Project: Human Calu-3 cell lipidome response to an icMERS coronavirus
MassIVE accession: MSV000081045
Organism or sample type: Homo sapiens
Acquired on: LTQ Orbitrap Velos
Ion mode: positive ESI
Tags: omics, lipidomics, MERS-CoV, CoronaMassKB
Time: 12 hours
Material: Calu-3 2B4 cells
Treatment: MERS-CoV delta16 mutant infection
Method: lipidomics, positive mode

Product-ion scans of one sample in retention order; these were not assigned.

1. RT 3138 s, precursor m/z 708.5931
mz 184.014 | y 100
mz 185.004 | y 35
mz 185.998 | y 22
mz 186.989 | y 2
mz 689.757 | y 2
mz 690.721 | y 4
mz 708.586 | y 2

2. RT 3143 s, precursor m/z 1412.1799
mz 367.210 | y 1
mz 688.645 | y 1
mz 705.733 | y 81
mz 706.703 | y 100
mz 707.685 | y 30
mz 719.668 | y 3
mz 720.675 | y 4
mz 721.784 | y 2
mz 809.773 | y 1
mz 888.727 | y 34
mz 889.744 | y 60
mz 890.725 | y 27

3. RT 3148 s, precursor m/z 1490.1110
mz 732.614 | y 90
mz 746.643 | y 14
mz 756.610 | y 1
mz 758.617 | y 100
mz 759.488 | y 1
mz 772.669 | y 14
mz 817.777 | y 1
mz 843.773 | y 1
mz 882.705 | y 1
mz 915.662 | y 6
mz 941.680 | y 6
mz 1431.096 | y 5

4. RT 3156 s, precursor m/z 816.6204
mz 184.050 | y 16
mz 605.736 | y 2
mz 617.672 | y 3
mz 629.747 | y 13
mz 630.656 | y 17
mz 631.624 | y 100
mz 632.434 | y 1
mz 633.638 | y 3
mz 675.672 | y 2
mz 718.615 | y 10
mz 757.408 | y 22
mz 758.656 | y 23
mz 798.781 | y 5
mz 799.703 | y 4

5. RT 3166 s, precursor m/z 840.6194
mz 184.038 | y 2
mz 476.542 | y 1
mz 579.407 | y 4
mz 627.621 | y 2
mz 629.759 | y 4
mz 635.501 | y 2
mz 641.674 | y 3
mz 653.648 | y 12
mz 654.648 | y 14
mz 655.663 | y 100
mz 742.708 | y 1
mz 780.616 | y 1
mz 781.774 | y 3
mz 782.651 | y 57
mz 804.882 | y 1
mz 822.620 | y 6

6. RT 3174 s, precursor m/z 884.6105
mz 283.099 | y 9
mz 499.377 | y 8
mz 504.460 | y 30
mz 532.607 | y 8
mz 602.463 | y 7
mz 605.716 | y 15
mz 628.374 | y 7
mz 630.381 | y 11
mz 690.560 | y 7
mz 782.801 | y 7
mz 797.638 | y 7
mz 824.591 | y 100
mz 825.518 | y 10
mz 826.798 | y 13
mz 849.876 | y 9
mz 866.235 | y 10
mz 866.969 | y 29
mz 867.875 | y 19

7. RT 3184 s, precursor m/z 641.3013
mz 137.001 | y 1
mz 151.129 | y 1
mz 153.114 | y 1
mz 249.203 | y 5
mz 266.056 | y 1
mz 267.229 | y 79
mz 284.315 | y 1
mz 340.002 | y 35
mz 622.163 | y 3
mz 624.190 | y 100

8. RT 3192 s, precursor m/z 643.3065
mz 136.967 | y 2
mz 249.194 | y 4
mz 250.222 | y 1
mz 267.203 | y 51
mz 268.205 | y 17
mz 269.219 | y 20
mz 285.335 | y 1
mz 303.288 | y 1
mz 339.962 | y 8
mz 341.029 | y 7
mz 341.979 | y 21
mz 359.375 | y 2
mz 624.055 | y 4
mz 624.836 | y 5
mz 625.668 | y 26
mz 626.307 | y 100

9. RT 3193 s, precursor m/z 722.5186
mz 91.054 | y 4
mz 93.070 | y 4
mz 95.086 | y 4
mz 117.070 | y 3
mz 119.086 | y 4
mz 125.000 | y 4
mz 129.055 | y 4
mz 131.086 | y 5
mz 133.102 | y 3
mz 145.102 | y 3
mz 146.982 | y 3
mz 184.074 | y 100
mz 185.077 | y 19
mz 186.078 | y 4
mz 266.285 | y 9
mz 359.259 | y 19
mz 360.263 | y 4
mz 364.262 | y 10

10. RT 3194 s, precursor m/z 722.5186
mz 184.131 | y 16
mz 185.123 | y 4
mz 359.395 | y 45
mz 361.431 | y 1
mz 364.341 | y 100
mz 365.041 | y 5
mz 482.354 | y 2
mz 581.566 | y 4
mz 597.605 | y 9
mz 598.594 | y 6
mz 704.615 | y 19

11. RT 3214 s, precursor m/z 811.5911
mz 95.085 | y 3
mz 109.101 | y 2
mz 110.021 | y 3
mz 120.966 | y 23
mz 121.102 | y 2
mz 125.000 | y 7
mz 135.117 | y 2
mz 164.008 | y 8
mz 184.074 | y 100
mz 185.077 | y 31
mz 186.078 | y 23
mz 187.081 | y 3
mz 207.998 | y 43
mz 441.239 | y 2
mz 605.551 | y 8
mz 627.533 | y 2
mz 649.521 | y 5
mz 671.502 | y 13

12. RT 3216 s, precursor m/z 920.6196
mz 552.552 | y 19
mz 605.841 | y 16
mz 609.003 | y 15
mz 639.569 | y 48
mz 643.812 | y 18
mz 660.611 | y 16
mz 661.666 | y 18
mz 797.706 | y 60
mz 807.596 | y 16
mz 841.985 | y 15
mz 860.768 | y 49
mz 861.660 | y 47
mz 862.774 | y 51
mz 863.585 | y 23
mz 884.689 | y 22
mz 902.018 | y 19
mz 902.825 | y 100
mz 903.838 | y 65

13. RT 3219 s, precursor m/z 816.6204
mz 183.983 | y 8
mz 462.347 | y 1
mz 552.489 | y 2
mz 605.582 | y 45
mz 617.573 | y 3
mz 629.641 | y 5
mz 630.638 | y 8
mz 631.633 | y 100
mz 632.551 | y 1
mz 633.583 | y 1
mz 675.588 | y 7
mz 718.509 | y 7
mz 756.645 | y 2
mz 757.567 | y 16
mz 758.628 | y 12
mz 760.520 | y 1
mz 798.655 | y 4
mz 799.695 | y 5

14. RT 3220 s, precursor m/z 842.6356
mz 184.037 | y 40
mz 341.349 | y 2
mz 556.598 | y 2
mz 560.374 | y 2
mz 631.827 | y 3
mz 643.625 | y 3
mz 655.733 | y 13
mz 656.716 | y 18
mz 657.708 | y 100
mz 670.614 | y 2
mz 688.591 | y 2
mz 744.736 | y 3
mz 782.724 | y 5
mz 783.618 | y 9
mz 784.706 | y 27
mz 806.619 | y 1
mz 824.858 | y 7
mz 825.637 | y 1

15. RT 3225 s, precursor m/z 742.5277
mz 91.054 | y 2
mz 95.085 | y 3
mz 105.070 | y 2
mz 109.101 | y 2
mz 119.086 | y 2
mz 125.000 | y 2
mz 146.982 | y 9
mz 184.073 | y 100
mz 185.077 | y 2
mz 203.180 | y 2
mz 204.183 | y 2
mz 313.274 | y 8
mz 314.278 | y 11
mz 315.280 | y 6
mz 537.488 | y 5
mz 559.470 | y 5
mz 600.506 | y 2
mz 601.510 | y 21

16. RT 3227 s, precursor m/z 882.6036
mz 113.890 | y 5
mz 184.073 | y 100
mz 215.034 | y 5
mz 222.016 | y 6
mz 260.163 | y 5
mz 308.006 | y 24
mz 325.130 | y 5
mz 351.314 | y 5
mz 410.755 | y 5
mz 455.312 | y 5
mz 478.331 | y 10
mz 502.329 | y 47
mz 503.333 | y 7
mz 504.340 | y 21
mz 595.479 | y 5
mz 689.341 | y 5
mz 795.493 | y 31
mz 822.541 | y 17

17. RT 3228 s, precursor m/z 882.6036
mz 308.020 | y 8
mz 478.431 | y 7
mz 502.487 | y 31
mz 504.491 | y 22
mz 600.374 | y 20
mz 601.493 | y 9
mz 626.409 | y 11
mz 683.710 | y 6
mz 699.834 | y 5
mz 784.673 | y 7
mz 795.705 | y 17
mz 796.694 | y 7
mz 822.695 | y 100
mz 823.683 | y 28
mz 824.742 | y 6
mz 847.804 | y 7
mz 864.764 | y 19
mz 865.675 | y 10

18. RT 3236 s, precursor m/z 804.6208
mz 95.085 | y 5
mz 97.101 | y 2
mz 102.055 | y 4
mz 109.101 | y 4
mz 123.117 | y 2
mz 125.000 | y 2
mz 146.982 | y 23
mz 184.074 | y 100
mz 185.078 | y 2
mz 265.253 | y 4
mz 313.274 | y 2
mz 339.288 | y 2
mz 341.305 | y 2
mz 599.503 | y 7
mz 605.551 | y 47
mz 621.486 | y 44
mz 649.521 | y 2
mz 745.480 | y 4

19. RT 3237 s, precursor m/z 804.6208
mz 183.994 | y 6
mz 604.698 | y 2
mz 605.634 | y 97
mz 619.652 | y 3
mz 621.554 | y 10
mz 649.663 | y 10
mz 663.628 | y 1
mz 743.802 | y 1
mz 744.617 | y 6
mz 745.583 | y 70
mz 746.644 | y 100
mz 747.448 | y 1
mz 761.509 | y 2
mz 786.781 | y 2

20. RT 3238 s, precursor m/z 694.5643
mz 104.107 | y 1
mz 125.000 | y 3
mz 184.074 | y 100
mz 185.077 | y 26
mz 186.078 | y 10

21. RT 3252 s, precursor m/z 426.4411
mz 123.045 | y 6
mz 229.177 | y 4
mz 259.283 | y 5
mz 268.339 | y 16
mz 297.351 | y 5
mz 300.373 | y 7
mz 309.370 | y 8
mz 321.352 | y 4
mz 334.412 | y 6
mz 338.373 | y 8
mz 366.355 | y 14
mz 367.270 | y 15
mz 369.353 | y 5
mz 382.470 | y 6
mz 384.672 | y 5
mz 385.665 | y 7
mz 408.426 | y 100
mz 409.422 | y 41

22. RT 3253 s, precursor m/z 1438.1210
mz 690.592 | y 5
mz 691.830 | y 9
mz 692.595 | y 100
mz 704.650 | y 1
mz 705.671 | y 2
mz 706.600 | y 13
mz 746.585 | y 84
mz 747.592 | y 7
mz 748.547 | y 1
mz 760.625 | y 17
mz 761.566 | y 1
mz 766.554 | y 1
mz 831.625 | y 1
mz 875.588 | y 4
mz 929.676 | y 12
mz 1379.166 | y 6

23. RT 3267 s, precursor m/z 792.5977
mz 184.000 | y 37
mz 605.644 | y 2
mz 606.689 | y 4
mz 607.622 | y 16
mz 651.549 | y 100
mz 652.184 | y 2

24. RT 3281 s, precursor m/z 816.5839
mz 183.974 | y 91
mz 506.512 | y 3
mz 550.409 | y 15
mz 605.624 | y 8
mz 630.693 | y 2
mz 631.658 | y 61
mz 632.551 | y 2
mz 633.662 | y 2
mz 674.736 | y 1
mz 675.616 | y 9
mz 718.578 | y 6
mz 755.613 | y 3
mz 756.615 | y 52
mz 757.581 | y 100
mz 758.515 | y 1
mz 772.583 | y 1
mz 773.534 | y 3
mz 798.789 | y 2

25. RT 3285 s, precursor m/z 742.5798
mz 184.034 | y 37
mz 476.453 | y 2
mz 601.645 | y 100
mz 681.765 | y 3
mz 682.622 | y 26
mz 683.581 | y 14

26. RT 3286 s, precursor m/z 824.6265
mz 183.999 | y 20
mz 185.011 | y 5
mz 221.954 | y 4
mz 440.244 | y 4
mz 613.622 | y 3
mz 625.549 | y 48
mz 639.600 | y 100
mz 683.773 | y 8
mz 723.462 | y 9
mz 726.540 | y 9
mz 741.643 | y 4
mz 742.613 | y 26
mz 764.714 | y 3
mz 765.630 | y 28
mz 766.593 | y 49
mz 794.987 | y 2
mz 806.672 | y 10
mz 807.720 | y 5

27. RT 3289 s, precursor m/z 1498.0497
mz 718.635 | y 6
mz 731.622 | y 25
mz 732.596 | y 77
mz 746.713 | y 22
mz 748.595 | y 11
mz 749.660 | y 22
mz 750.642 | y 14
mz 766.667 | y 100
mz 767.618 | y 37
mz 780.616 | y 16
mz 781.659 | y 5
mz 782.665 | y 6
mz 792.712 | y 13
mz 793.626 | y 6
mz 794.771 | y 5
mz 949.647 | y 34
mz 950.711 | y 24
mz 1438.992 | y 6

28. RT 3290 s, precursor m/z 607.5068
mz 135.047 | y 3
mz 149.056 | y 3
mz 199.179 | y 3
mz 211.164 | y 2
mz 213.161 | y 3
mz 225.145 | y 3
mz 261.271 | y 4
mz 265.226 | y 9
mz 266.282 | y 5
mz 267.267 | y 5
mz 277.274 | y 4
mz 279.271 | y 100
mz 281.350 | y 3
mz 291.256 | y 3
mz 309.251 | y 6
mz 551.387 | y 25
mz 571.573 | y 2
mz 589.637 | y 14

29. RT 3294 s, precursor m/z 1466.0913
mz 718.644 | y 36
mz 719.672 | y 53
mz 720.685 | y 48
mz 721.658 | y 32
mz 731.770 | y 17
mz 732.693 | y 83
mz 733.644 | y 72
mz 734.644 | y 61
mz 735.679 | y 100
mz 736.734 | y 18
mz 746.658 | y 21
mz 747.616 | y 57
mz 748.627 | y 25
mz 749.679 | y 21
mz 917.866 | y 49
mz 918.714 | y 62
mz 919.762 | y 45
mz 1407.812 | y 16

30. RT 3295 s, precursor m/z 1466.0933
mz 718.611 | y 60
mz 719.635 | y 86
mz 720.624 | y 42
mz 731.671 | y 38
mz 732.628 | y 76
mz 733.712 | y 16
mz 734.621 | y 100
mz 735.601 | y 32
mz 745.774 | y 8
mz 746.633 | y 46
mz 747.642 | y 59
mz 748.642 | y 48
mz 761.700 | y 14
mz 792.570 | y 19
mz 917.633 | y 39
mz 918.699 | y 56
mz 930.755 | y 8
mz 1407.254 | y 21

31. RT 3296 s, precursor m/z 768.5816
mz 184.043 | y 100
mz 185.005 | y 17
mz 186.025 | y 3
mz 480.477 | y 1
mz 481.453 | y 2
mz 482.524 | y 1
mz 526.457 | y 3
mz 527.448 | y 6
mz 528.463 | y 2
mz 585.586 | y 2
mz 627.646 | y 5
mz 708.637 | y 6
mz 709.628 | y 16

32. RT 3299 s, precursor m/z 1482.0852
mz 716.623 | y 72
mz 717.614 | y 68
mz 730.609 | y 11
mz 731.637 | y 13
mz 735.641 | y 26
mz 736.737 | y 21
mz 740.752 | y 16
mz 747.721 | y 23
mz 748.667 | y 24
mz 749.680 | y 17
mz 764.678 | y 18
mz 765.707 | y 16
mz 766.642 | y 100
mz 767.693 | y 98
mz 780.750 | y 13
mz 781.750 | y 14
mz 1116.623 | y 11
mz 1424.131 | y 16

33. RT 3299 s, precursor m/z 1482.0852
mz 690.620 | y 10
mz 716.642 | y 100
mz 730.783 | y 17
mz 734.676 | y 37
mz 735.645 | y 62
mz 736.645 | y 38
mz 740.683 | y 23
mz 746.697 | y 50
mz 747.688 | y 73
mz 748.682 | y 51
mz 749.724 | y 8
mz 761.724 | y 9
mz 764.707 | y 20
mz 766.691 | y 100
mz 780.633 | y 10
mz 792.839 | y 11
mz 949.709 | y 9
mz 1423.052 | y 14

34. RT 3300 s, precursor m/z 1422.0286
mz 93.070 | y 1
mz 104.051 | y 1
mz 105.069 | y 2
mz 125.000 | y 3
mz 184.073 | y 100
mz 198.089 | y 2
mz 263.997 | y 1
mz 266.283 | y 2
mz 279.269 | y 4
mz 311.258 | y 12
mz 364.261 | y 7
mz 367.686 | y 2
mz 385.274 | y 20
mz 388.820 | y 1
mz 543.749 | y 1
mz 718.578 | y 2
mz 830.851 | y 1
mz 1194.634 | y 2

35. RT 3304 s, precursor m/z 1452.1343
mz 716.677 | y 4
mz 717.807 | y 7
mz 718.658 | y 100
mz 719.631 | y 3
mz 732.661 | y 11
mz 733.785 | y 2
mz 734.640 | y 65
mz 735.707 | y 5
mz 748.626 | y 14
mz 749.662 | y 1
mz 803.762 | y 1
mz 901.710 | y 3
mz 917.667 | y 10
mz 1393.087 | y 5

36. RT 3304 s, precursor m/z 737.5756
mz 98.984 | y 1
mz 125.000 | y 7
mz 126.003 | y 1
mz 127.004 | y 1
mz 184.074 | y 100
mz 185.077 | y 35
mz 186.078 | y 28
mz 187.081 | y 3

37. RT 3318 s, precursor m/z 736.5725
mz 125.000 | y 3
mz 184.074 | y 100
mz 185.077 | y 25
mz 186.078 | y 10

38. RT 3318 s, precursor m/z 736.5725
mz 184.025 | y 100
mz 185.001 | y 30
mz 186.029 | y 12

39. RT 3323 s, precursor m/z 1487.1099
mz 621.521 | y 19
mz 692.810 | y 22
mz 718.833 | y 18
mz 719.845 | y 14
mz 725.865 | y 26
mz 726.960 | y 24
mz 742.717 | y 49
mz 743.759 | y 100
mz 744.779 | y 15
mz 745.778 | y 28
mz 768.719 | y 54
mz 769.831 | y 84
mz 781.058 | y 26
mz 782.924 | y 59
mz 783.735 | y 19
mz 795.729 | y 17
mz 908.790 | y 26
mz 1185.954 | y 17

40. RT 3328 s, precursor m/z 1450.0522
mz 361.301 | y 10
mz 362.343 | y 7
mz 364.211 | y 35
mz 365.207 | y 17
mz 583.600 | y 6
mz 584.543 | y 11
mz 585.679 | y 4
mz 690.615 | y 8
mz 706.669 | y 3
mz 707.671 | y 4
mz 723.962 | y 9
mz 724.590 | y 59
mz 725.558 | y 100
mz 726.543 | y 52
mz 760.699 | y 9
mz 946.896 | y 8
mz 947.912 | y 21
mz 948.873 | y 21

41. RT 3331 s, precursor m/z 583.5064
mz 135.001 | y 4
mz 171.017 | y 4
mz 201.077 | y 5
mz 203.144 | y 9
mz 259.293 | y 4
mz 261.306 | y 5
mz 267.178 | y 6
mz 269.202 | y 18
mz 271.255 | y 5
mz 277.280 | y 7
mz 279.239 | y 100
mz 285.203 | y 15
mz 287.231 | y 5
mz 425.445 | y 6
mz 491.511 | y 16
mz 509.496 | y 7
mz 547.597 | y 5
mz 565.581 | y 34

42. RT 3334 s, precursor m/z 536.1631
mz 147.066 | y 15
mz 149.045 | y 46
mz 167.056 | y 5
mz 207.033 | y 1
mz 221.085 | y 14
mz 223.064 | y 11
mz 225.043 | y 3
mz 239.096 | y 4
mz 281.052 | y 100
mz 297.083 | y 2
mz 299.062 | y 64
mz 326.967 | y 13
mz 341.019 | y 17
mz 344.977 | y 16
mz 355.071 | y 3
mz 359.030 | y 10
mz 415.038 | y 52
mz 503.109 | y 3

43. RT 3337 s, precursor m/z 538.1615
mz 147.066 | y 25
mz 149.045 | y 71
mz 151.042 | y 19
mz 221.085 | y 16
mz 223.067 | y 11
mz 281.051 | y 88
mz 282.052 | y 38
mz 283.049 | y 100
mz 299.062 | y 53
mz 300.062 | y 27
mz 301.059 | y 67
mz 328.964 | y 16
mz 343.016 | y 22
mz 346.974 | y 20
mz 361.027 | y 13
mz 415.037 | y 11
mz 416.038 | y 15
mz 417.035 | y 89

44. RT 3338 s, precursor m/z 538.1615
mz 281.049 | y 9
mz 282.070 | y 5
mz 283.044 | y 12
mz 298.996 | y 2
mz 301.055 | y 2
mz 504.181 | y 2
mz 505.170 | y 40
mz 519.496 | y 1
mz 521.128 | y 100

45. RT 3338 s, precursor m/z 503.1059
mz 147.066 | y 37
mz 149.045 | y 98
mz 167.056 | y 11
mz 221.085 | y 29
mz 225.043 | y 2
mz 239.095 | y 8
mz 281.051 | y 100
mz 283.030 | y 1
mz 299.062 | y 64
mz 324.985 | y 2
mz 326.966 | y 31
mz 341.018 | y 25
mz 344.977 | y 40
mz 359.029 | y 17
mz 399.006 | y 2
mz 415.037 | y 54

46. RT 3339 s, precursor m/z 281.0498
mz 113.963 | y 6
mz 142.062 | y 3
mz 156.060 | y 5
mz 164.999 | y 5
mz 166.125 | y 4
mz 175.169 | y 5
mz 179.205 | y 7
mz 181.069 | y 3
mz 184.116 | y 4
mz 217.144 | y 3
mz 221.198 | y 5
mz 245.301 | y 43
mz 246.214 | y 26
mz 263.177 | y 100
mz 264.266 | y 61
mz 265.104 | y 5
mz 266.161 | y 3
mz 267.065 | y 5

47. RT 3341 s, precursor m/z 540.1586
mz 147.066 | y 19
mz 149.045 | y 53
mz 150.044 | y 14
mz 151.042 | y 39
mz 281.051 | y 28
mz 282.052 | y 27
mz 283.049 | y 100
mz 284.049 | y 27
mz 285.046 | y 41
mz 299.062 | y 15
mz 300.062 | y 20
mz 301.059 | y 64
mz 302.059 | y 24
mz 303.057 | y 28
mz 346.975 | y 15
mz 417.035 | y 19
mz 418.036 | y 20
mz 419.033 | y 59

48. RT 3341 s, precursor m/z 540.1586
mz 281.056 | y 3
mz 282.119 | y 3
mz 283.051 | y 11
mz 284.080 | y 4
mz 285.054 | y 6
mz 301.060 | y 3
mz 302.063 | y 1
mz 303.033 | y 1
mz 506.273 | y 4
mz 507.177 | y 39
mz 521.577 | y 1
mz 523.135 | y 100
mz 523.952 | y 1

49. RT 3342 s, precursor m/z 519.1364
mz 147.066 | y 18
mz 149.045 | y 50
mz 156.127 | y 1
mz 167.056 | y 6
mz 221.085 | y 14
mz 223.064 | y 6
mz 225.042 | y 5
mz 239.095 | y 4
mz 281.051 | y 100
mz 299.062 | y 61
mz 324.987 | y 2
mz 326.966 | y 18
mz 341.018 | y 12
mz 344.977 | y 22
mz 359.029 | y 10
mz 359.798 | y 1
mz 370.035 | y 1
mz 415.037 | y 20

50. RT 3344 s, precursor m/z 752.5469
mz 266.250 | y 4
mz 267.305 | y 3
mz 361.345 | y 6
mz 362.331 | y 13
mz 363.361 | y 9
mz 364.276 | y 77
mz 365.283 | y 100
mz 366.289 | y 50
mz 387.336 | y 27
mz 388.342 | y 49
mz 389.326 | y 40
mz 390.289 | y 35
mz 391.305 | y 50
mz 392.306 | y 26
mz 611.609 | y 4
mz 693.574 | y 11
mz 733.687 | y 3
mz 734.616 | y 52

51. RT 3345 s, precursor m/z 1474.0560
mz 361.362 | y 16
mz 364.323 | y 19
mz 390.446 | y 9
mz 583.859 | y 3
mz 609.637 | y 2
mz 706.548 | y 9
mz 714.866 | y 3
mz 724.670 | y 49
mz 730.842 | y 2
mz 744.545 | y 2
mz 750.603 | y 100
mz 768.772 | y 3
mz 782.540 | y 6
mz 866.652 | y 4
mz 869.030 | y 3
mz 884.666 | y 4
mz 946.780 | y 9
mz 973.041 | y 14

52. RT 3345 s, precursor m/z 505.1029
mz 147.066 | y 33
mz 149.045 | y 100
mz 150.044 | y 12
mz 151.042 | y 28
mz 221.085 | y 16
mz 223.081 | y 11
mz 281.051 | y 46
mz 282.052 | y 21
mz 283.049 | y 49
mz 299.062 | y 31
mz 300.062 | y 14
mz 301.059 | y 37
mz 326.965 | y 12
mz 328.963 | y 29
mz 343.016 | y 14
mz 344.977 | y 13
mz 346.974 | y 30
mz 417.035 | y 23

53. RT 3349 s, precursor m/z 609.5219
mz 171.042 | y 5
mz 185.079 | y 4
mz 199.150 | y 4
mz 203.233 | y 5
mz 213.187 | y 5
mz 261.209 | y 5
mz 269.189 | y 7
mz 277.318 | y 4
mz 279.232 | y 100
mz 285.199 | y 8
mz 287.233 | y 6
mz 305.261 | y 26
mz 311.248 | y 9
mz 313.251 | y 5
mz 517.554 | y 6
mz 535.595 | y 6
mz 573.580 | y 4
mz 591.557 | y 39

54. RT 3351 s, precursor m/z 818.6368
mz 184.011 | y 100
mz 185.039 | y 2
mz 504.495 | y 2
mz 552.423 | y 5
mz 605.608 | y 3
mz 619.792 | y 1
mz 631.713 | y 3
mz 632.661 | y 2
mz 633.691 | y 23
mz 635.648 | y 2
mz 677.577 | y 16
mz 695.582 | y 3
mz 720.549 | y 4
mz 758.633 | y 4
mz 759.643 | y 39
mz 760.663 | y 72
mz 800.844 | y 5
mz 801.743 | y 1

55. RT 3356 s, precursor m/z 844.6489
mz 121.905 | y 3
mz 146.982 | y 13
mz 147.086 | y 3
mz 184.074 | y 100
mz 212.908 | y 3
mz 219.175 | y 8
mz 261.188 | y 4
mz 329.713 | y 3
mz 383.725 | y 3
mz 385.398 | y 4
mz 469.509 | y 3
mz 567.051 | y 3
mz 579.593 | y 3
mz 639.559 | y 6
mz 660.547 | y 3
mz 661.547 | y 12
mz 684.710 | y 3
mz 785.537 | y 20

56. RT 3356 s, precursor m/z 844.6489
mz 184.035 | y 8
mz 219.150 | y 1
mz 504.681 | y 3
mz 605.727 | y 1
mz 645.770 | y 2
mz 657.723 | y 2
mz 659.079 | y 2
mz 659.766 | y 26
mz 661.600 | y 5
mz 703.362 | y 4
mz 746.461 | y 1
mz 784.706 | y 15
mz 785.666 | y 94
mz 786.751 | y 100
mz 787.618 | y 3
mz 788.719 | y 1
mz 808.859 | y 1
mz 826.927 | y 5

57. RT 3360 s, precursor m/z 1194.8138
mz 563.331 | y 19
mz 619.430 | y 26
mz 675.485 | y 49
mz 728.786 | y 11
mz 729.412 | y 62
mz 731.547 | y 72
mz 784.554 | y 26
mz 785.423 | y 100
mz 786.157 | y 7
mz 787.575 | y 15
mz 840.701 | y 41
mz 841.484 | y 91
mz 842.208 | y 8
mz 843.685 | y 13
mz 896.334 | y 6
mz 897.409 | y 70
mz 899.660 | y 15
mz 953.448 | y 21

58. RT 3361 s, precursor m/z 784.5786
mz 184.026 | y 8
mz 599.667 | y 3
mz 600.649 | y 15
mz 601.629 | y 8
mz 723.753 | y 10
mz 724.661 | y 100
mz 725.560 | y 51
mz 741.616 | y 2

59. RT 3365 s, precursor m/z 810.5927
mz 125.000 | y 3
mz 146.982 | y 86
mz 147.985 | y 6
mz 148.986 | y 2
mz 184.074 | y 100
mz 265.253 | y 3
mz 266.256 | y 2
mz 467.254 | y 3
mz 468.257 | y 4
mz 603.536 | y 6
mz 604.540 | y 32
mz 605.542 | y 16
mz 625.518 | y 10
mz 626.520 | y 59
mz 627.525 | y 29
mz 750.514 | y 16
mz 751.518 | y 9
mz 810.591 | y 4

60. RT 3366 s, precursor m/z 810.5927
mz 184.064 | y 3
mz 625.751 | y 3
mz 626.726 | y 16
mz 627.693 | y 6
mz 750.105 | y 19
mz 750.764 | y 100
mz 751.587 | y 26

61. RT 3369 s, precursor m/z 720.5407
mz 125.000 | y 3
mz 184.073 | y 100
mz 185.077 | y 12
mz 186.078 | y 5
mz 266.255 | y 1
mz 266.281 | y 1
mz 280.300 | y 2
mz 577.513 | y 2
mz 578.528 | y 1
mz 579.526 | y 15

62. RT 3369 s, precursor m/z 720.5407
mz 183.990 | y 18
mz 184.969 | y 3
mz 577.603 | y 10
mz 578.606 | y 17
mz 579.584 | y 100

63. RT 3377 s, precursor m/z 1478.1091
mz 692.656 | y 34
mz 704.610 | y 5
mz 717.821 | y 7
mz 718.762 | y 100
mz 732.624 | y 7
mz 734.688 | y 5
mz 744.724 | y 10
mz 746.571 | y 6
mz 748.593 | y 5
mz 760.706 | y 80
mz 761.561 | y 8
mz 774.797 | y 17
mz 786.751 | y 21
mz 800.751 | y 4
mz 845.744 | y 6
mz 901.652 | y 5
mz 943.737 | y 9
mz 1419.180 | y 15

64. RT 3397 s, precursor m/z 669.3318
mz 125.161 | y 1
mz 151.125 | y 2
mz 165.157 | y 1
mz 181.226 | y 2
mz 277.305 | y 11
mz 295.294 | y 100
mz 340.047 | y 37
mz 649.535 | y 1
mz 650.403 | y 3
mz 652.241 | y 98
mz 652.865 | y 2

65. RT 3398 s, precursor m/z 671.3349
mz 195.205 | y 1
mz 277.299 | y 6
mz 278.326 | y 3
mz 279.336 | y 3
mz 295.275 | y 55
mz 296.313 | y 21
mz 340.012 | y 10
mz 341.105 | y 9
mz 342.009 | y 20
mz 652.131 | y 2
mz 652.983 | y 6
mz 654.267 | y 100

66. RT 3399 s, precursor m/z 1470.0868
mz 363.288 | y 7
mz 364.270 | y 14
mz 585.527 | y 5
mz 603.558 | y 100
mz 604.888 | y 2
mz 726.621 | y 36
mz 735.690 | y 2
mz 744.005 | y 18
mz 744.714 | y 69
mz 746.694 | y 1
mz 749.227 | y 1
mz 762.667 | y 1
mz 782.502 | y 1
mz 791.757 | y 1
mz 966.778 | y 11
mz 1286.261 | y 2
mz 1329.171 | y 3
mz 1383.937 | y 1

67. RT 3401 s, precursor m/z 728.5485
mz 266.242 | y 2
mz 267.290 | y 2
mz 363.354 | y 16
mz 364.312 | y 87
mz 365.260 | y 100
mz 366.223 | y 43
mz 390.272 | y 3
mz 391.296 | y 2
mz 392.311 | y 2
mz 587.577 | y 6
mz 669.505 | y 3
mz 709.603 | y 2
mz 710.593 | y 26

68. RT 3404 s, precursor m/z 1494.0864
mz 364.317 | y 13
mz 392.408 | y 12
mz 603.578 | y 80
mz 627.550 | y 53
mz 726.696 | y 19
mz 732.720 | y 16
mz 733.690 | y 33
mz 734.634 | y 100
mz 744.589 | y 49
mz 748.730 | y 14
mz 750.580 | y 58
mz 760.642 | y 91
mz 761.772 | y 15
mz 762.665 | y 15
mz 768.640 | y 52
mz 774.781 | y 21
mz 943.698 | y 10
mz 990.967 | y 10

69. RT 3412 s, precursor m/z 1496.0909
mz 627.569 | y 70
mz 628.646 | y 100
mz 629.716 | y 47
mz 720.786 | y 20
mz 726.758 | y 32
mz 727.663 | y 71
mz 728.707 | y 34
mz 735.066 | y 63
mz 735.831 | y 50
mz 736.812 | y 43
mz 748.783 | y 79
mz 760.653 | y 63
mz 761.770 | y 64
mz 762.686 | y 46
mz 768.574 | y 54
mz 769.571 | y 90
mz 770.609 | y 48
mz 775.783 | y 30

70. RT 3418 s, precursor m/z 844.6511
mz 104.108 | y 2
mz 124.999 | y 3
mz 146.981 | y 5
mz 158.119 | y 2
mz 184.073 | y 100
mz 224.054 | y 2
mz 243.759 | y 2
mz 254.972 | y 3
mz 257.877 | y 2
mz 310.004 | y 10
mz 379.451 | y 3
mz 445.416 | y 2
mz 473.232 | y 2
mz 473.811 | y 3
mz 659.599 | y 16
mz 661.548 | y 4
mz 706.087 | y 3
mz 785.545 | y 8

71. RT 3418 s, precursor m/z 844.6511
mz 184.102 | y 10
mz 310.031 | y 6
mz 361.301 | y 2
mz 462.384 | y 7
mz 504.466 | y 2
mz 535.695 | y 3
mz 604.239 | y 3
mz 633.715 | y 3
mz 645.734 | y 5
mz 659.633 | y 100
mz 661.547 | y 3
mz 703.744 | y 13
mz 746.784 | y 3
mz 784.643 | y 9
mz 785.598 | y 37
mz 786.676 | y 63
mz 826.815 | y 14
mz 827.756 | y 2

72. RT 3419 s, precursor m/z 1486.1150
mz 577.659 | y 10
mz 627.654 | y 12
mz 704.690 | y 1
mz 717.866 | y 3
mz 718.704 | y 54
mz 719.824 | y 2
mz 732.767 | y 8
mz 740.710 | y 1
mz 741.737 | y 2
mz 742.775 | y 1
mz 768.643 | y 100
mz 770.674 | y 2
mz 782.797 | y 10
mz 794.781 | y 2
mz 901.649 | y 4
mz 951.848 | y 4
mz 974.325 | y 2
mz 1427.297 | y 4

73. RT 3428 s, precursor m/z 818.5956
mz 184.001 | y 79
mz 508.473 | y 2
mz 550.432 | y 13
mz 613.718 | y 1
mz 619.670 | y 1
mz 633.701 | y 24
mz 635.647 | y 3
mz 675.724 | y 2
mz 676.695 | y 9
mz 677.672 | y 19
mz 695.633 | y 2
mz 757.618 | y 1
mz 758.680 | y 13
mz 759.654 | y 100
mz 760.724 | y 2
mz 774.650 | y 12
mz 775.623 | y 17

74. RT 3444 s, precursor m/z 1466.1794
mz 720.752 | y 98
mz 721.716 | y 100
mz 722.705 | y 53
mz 734.712 | y 12
mz 735.718 | y 12
mz 736.726 | y 6
mz 744.752 | y 38
mz 745.740 | y 70
mz 746.722 | y 74
mz 747.747 | y 5
mz 758.722 | y 7
mz 759.760 | y 14
mz 760.721 | y 13
mz 903.781 | y 6
mz 904.789 | y 5
mz 928.769 | y 10
mz 929.763 | y 10
mz 1407.230 | y 10
